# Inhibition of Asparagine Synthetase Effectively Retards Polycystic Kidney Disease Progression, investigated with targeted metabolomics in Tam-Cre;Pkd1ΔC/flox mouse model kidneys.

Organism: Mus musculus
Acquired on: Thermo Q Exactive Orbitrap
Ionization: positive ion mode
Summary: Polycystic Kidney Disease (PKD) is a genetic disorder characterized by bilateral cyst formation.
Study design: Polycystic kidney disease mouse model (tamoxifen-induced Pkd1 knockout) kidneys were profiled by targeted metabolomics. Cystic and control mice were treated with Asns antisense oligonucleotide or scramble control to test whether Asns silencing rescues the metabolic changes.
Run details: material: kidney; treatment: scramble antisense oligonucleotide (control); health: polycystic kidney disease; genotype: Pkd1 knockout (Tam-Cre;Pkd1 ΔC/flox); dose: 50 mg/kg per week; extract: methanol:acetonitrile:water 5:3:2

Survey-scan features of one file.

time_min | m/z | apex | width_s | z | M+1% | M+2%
4.12 | 277.860 | 6.6e4 | 6 | - | - | -
4.12 | 190.003 | 5.7e4 | 2 | - | - | -
4.12 | 214.004 | 5.6e4 | 12 | - | - | -
4.12 | 103.051 | 5.4e4 | 3 | - | - | -
4.12 | 185.081 | 5.3e4 | 6 | - | - | -
4.12 | 90.507 | 7.1e5 | 1 | - | - | -
4.12 | 110.519 | 6.4e5 | 3 | - | - | -
4.12 | 113.029 | 1.0e5 | 2 | - | - | -
4.12 | 154.986 | 8.6e4 | 3 | - | - | -
4.12 | 182.980 | 6.7e4 | 4 | - | - | -
4.12 | 83.039 | 6.2e4 | 4 | - | - | -
4.12 | 278.897 | 5.2e4 | 10 | - | - | -
4.13 | 199.988 | 1.6e6 | 16 | 1 | 6 | -
4.13 | 110.018 | 3.5e5 | 3 | - | - | -
4.13 | 94.547 | 9.0e4 | 1 | - | - | -
4.13 | 154.986 | 7.6e4 | 3 | - | - | -
4.13 | 119.536 | 7.0e4 | 7 | - | - | -
4.13 | 155.107 | 5.4e4 | 2 | - | - | -
4.13 | 145.990 | 5.4e4 | 8 | - | - | -
4.13 | 131.023 | 5.1e4 | 2 | - | - | -
4.14 | 176.972 | 9.5e5 | 9 | - | - | -
4.14 | 190.993 | 7.7e4 | 20 | - | - | -
4.14 | 187.959 | 7.1e4 | 7 | - | - | -
4.14 | 276.897 | 3.5e5 | 14 | - | - | -
4.14 | 217.998 | 1.3e5 | 10 | - | - | -
4.14 | 174.977 | 7.9e4 | 6 | - | - | -
4.14 | 84.056 | 6.0e4 | 1 | - | - | -
4.15 | 142.991 | 5.9e4 | 8 | - | - | -
4.15 | 100.014 | 2.2e5 | 1 | - | - | -
4.15 | 72.937 | 7.0e4 | 5 | - | - | -
4.15 | 155.987 | 6.6e4 | 2 | - | - | -
4.16 | 90.009 | 1.7e6 | 9 | - | - | -
4.16 | 81.521 | 5.9e5 | 4 | - | - | -
4.16 | 304.892 | 3.7e5 | 17 | - | - | -
4.16 | 184.989 | 5.4e4 | 3 | - | - | -
4.16 | 186.956 | 1.6e6 | 14 | - | - | -
4.16 | 102.034 | 1.4e6 | 5 | - | - | -
4.16 | 258.886 | 9.9e4 | 13 | - | - | -
4.16 | 149.940 | 8.7e4 | 8 | - | - | -
4.16 | 182.991 | 7.5e4 | 4 | - | - | -
4.16 | 154.994 | 6.3e4 | 4 | - | - | -
4.16 | 155.967 | 5.1e4 | 5 | - | - | -
4.17 | 68.993 | 9.3e5 | 2 | - | - | -
4.17 | 113.029 | 1.2e5 | 2 | - | - | -
4.17 | 150.014 | 5.6e4 | 5 | - | - | -
4.17 | 170.488 | 5.4e4 | 3 | - | - | -
4.17 | 98.016 | 1.2e5 | 8 | - | - | -
4.17 | 133.927 | 5.6e4 | 12 | - | - | -
4.18 | 112.528 | 1.1e6 | 3 | - | - | -
4.18 | 120.026 | 6.4e4 | 5 | - | - | -
4.18 | 131.035 | 5.3e4 | 3 | - | - | -
4.18 | 102.034 | 1.1e6 | 1 | - | - | -
4.18 | 117.028 | 1.2e5 | 2 | - | - | -
4.18 | 120.526 | 5.4e4 | 7 | - | - | -
4.19 | 88.509 | 1.3e6 | 2 | - | - | -
4.19 | 221.994 | 6.5e4 | 9 | - | - | -
4.19 | 155.987 | 5.6e4 | 3 | - | - | -
4.19 | 171.993 | 1.3e6 | 27 | 1 | 6 | -
4.19 | 77.999 | 1.1e6 | 2 | - | - | -
4.19 | 90.507 | 7.3e5 | 2 | - | - | -
4.19 | 166.004 | 5.5e4 | 2 | - | - | -
4.19 | 113.029 | 1.1e5 | 2 | - | - | -
4.20 | 131.974 | 1.5e6 | 3 | - | - | -
4.20 | 111.522 | 5.0e5 | 7 | - | - | -
4.20 | 110.023 | 1.9e5 | 4 | - | - | -
4.20 | 68.993 | 8.1e5 | 1 | - | - | -
4.20 | 90.507 | 7.8e5 | 2 | - | - | -
4.20 | 117.028 | 9.3e4 | 4 | - | - | -
4.20 | 69.994 | 6.4e4 | 4 | - | - | -
4.21 | 172.956 | 7.1e5 | 2 | - | - | -
4.21 | 81.521 | 5.8e5 | 4 | - | - | -
4.21 | 294.863 | 1.3e5 | 7 | - | - | -
4.21 | 191.962 | 7.2e4 | 15 | - | - | -
4.21 | 77.999 | 9.0e5 | 3 | - | - | -
4.22 | 118.528 | 1.3e6 | 2 | - | - | -
4.22 | 88.509 | 1.1e6 | 8 | - | - | -
4.22 | 156.991 | 4.6e5 | 1 | - | - | -
4.22 | 235.960 | 5.4e4 | 9 | - | - | -
4.23 | 78.501 | 5.2e4 | 3 | - | - | -
4.23 | 68.993 | 6.6e5 | 2 | - | - | -
4.23 | 107.020 | 1.9e5 | 9 | - | - | -
4.23 | 113.029 | 7.8e4 | 4 | - | - | -
4.23 | 191.001 | 7.4e4 | 5 | - | - | -
4.23 | 101.012 | 5.5e4 | 3 | - | - | -
4.23 | 449.294 | 5.1e4 | 4 | - | - | -
4.24 | 91.028 | 8.6e4 | 5 | - | - | -
4.24 | 131.974 | 1.4e6 | 2 | - | - | -
4.24 | 156.991 | 4.4e5 | 4 | - | - | -
4.24 | 112.520 | 1.8e5 | 5 | - | - | -
4.24 | 119.517 | 5.6e4 | 4 | - | - | -
4.25 | 162.998 | 1.3e5 | 12 | - | - | -
4.25 | 85.076 | 9.5e4 | 2 | - | - | -
4.26 | 184.986 | 6.5e5 | 5 | - | - | -
4.26 | 143.959 | 8.0e4 | 1 | - | - | -
4.26 | 112.528 | 7.7e5 | 2 | - | - | -
4.27 | 68.993 | 5.6e5 | 2 | - | - | -
4.28 | 172.956 | 6.2e5 | 15 | - | - | -
4.29 | 102.034 | 9.0e5 | 2 | - | - | -
4.29 | 112.528 | 6.5e5 | 2 | - | - | -
4.29 | 117.028 | 5.8e4 | 2 | - | - | -
4.30 | 68.993 | 4.5e5 | 1 | - | - | -
4.30 | 105.520 | 2.4e5 | 12 | - | - | -
4.30 | 143.959 | 7.3e4 | 2 | - | - | -
4.31 | 77.999 | 6.2e5 | 2 | - | - | -
4.31 | 102.034 | 8.4e5 | 4 | - | - | -
4.32 | 90.526 | 1.3e6 | 24 | - | - | -
4.32 | 113.029 | 6.1e4 | 5 | - | - | -
4.33 | 77.999 | 6.4e5 | 11 | - | - | -
4.33 | 112.528 | 6.2e5 | 1 | - | - | -
4.33 | 68.993 | 3.8e5 | 2 | - | - | -
4.33 | 117.028 | 5.8e4 | 6 | - | - | -
4.35 | 156.991 | 2.6e5 | 1 | - | - | -
4.36 | 184.986 | 4.8e5 | 1 | - | - | -
4.36 | 68.993 | 3.9e5 | 1 | - | - | -
4.37 | 119.029 | 8.7e4 | 3 | - | - | -
4.38 | 68.993 | 3.4e5 | 3 | - | - | -
4.38 | 115.964 | 2.9e5 | 3 | - | - | -
4.39 | 102.034 | 6.6e5 | 13 | - | - | -
4.39 | 113.029 | 5.3e4 | 1 | - | - | -
4.41 | 112.520 | 9.3e4 | 1 | - | - | -
4.43 | 98.514 | 1.0e5 | 3 | - | - | -
4.44 | 101.012 | 5.8e4 | 14 | - | - | -
4.45 | 113.030 | 5.3e4 | 9 | - | - | -
4.45 | 68.993 | 2.6e5 | 9 | - | - | -
4.45 | 119.029 | 6.2e4 | 2 | - | - | -
4.46 | 112.520 | 8.0e4 | 6 | - | - | -
4.49 | 202.078 | 7.5e5 | 11 | - | - | -
4.52 | 91.028 | 8.5e4 | 24 | - | - | -
4.53 | 112.520 | 5.6e4 | 1 | - | - | -
4.56 | 101.012 | 5.2e4 | 6 | - | - | -
4.57 | 112.520 | 7.0e4 | 9 | - | - | -
4.62 | 99.014 | 5.2e5 | 1 | - | - | -
4.67 | 202.078 | 7.5e5 | 1 | - | - | -
4.69 | 202.078 | 7.5e5 | 11 | - | - | -
4.73 | 99.512 | 1.7e6 | 4 | - | - | -
4.74 | 110.020 | 1.6e6 | 7 | - | - | -
4.78 | 99.512 | 1.7e6 | 2 | - | - | -
4.81 | 99.512 | 1.7e6 | 3 | - | - | -
4.82 | 99.014 | 4.1e5 | 2 | - | - | -
4.85 | 99.014 | 4.0e5 | 2 | - | - | -
4.85 | 110.522 | 1.1e5 | 10 | - | - | -
4.88 | 99.014 | 3.9e5 | 4 | - | - | -
4.89 | 99.512 | 1.7e6 | 3 | - | - | -
4.94 | 88.023 | 5.5e4 | 19 | - | - | -
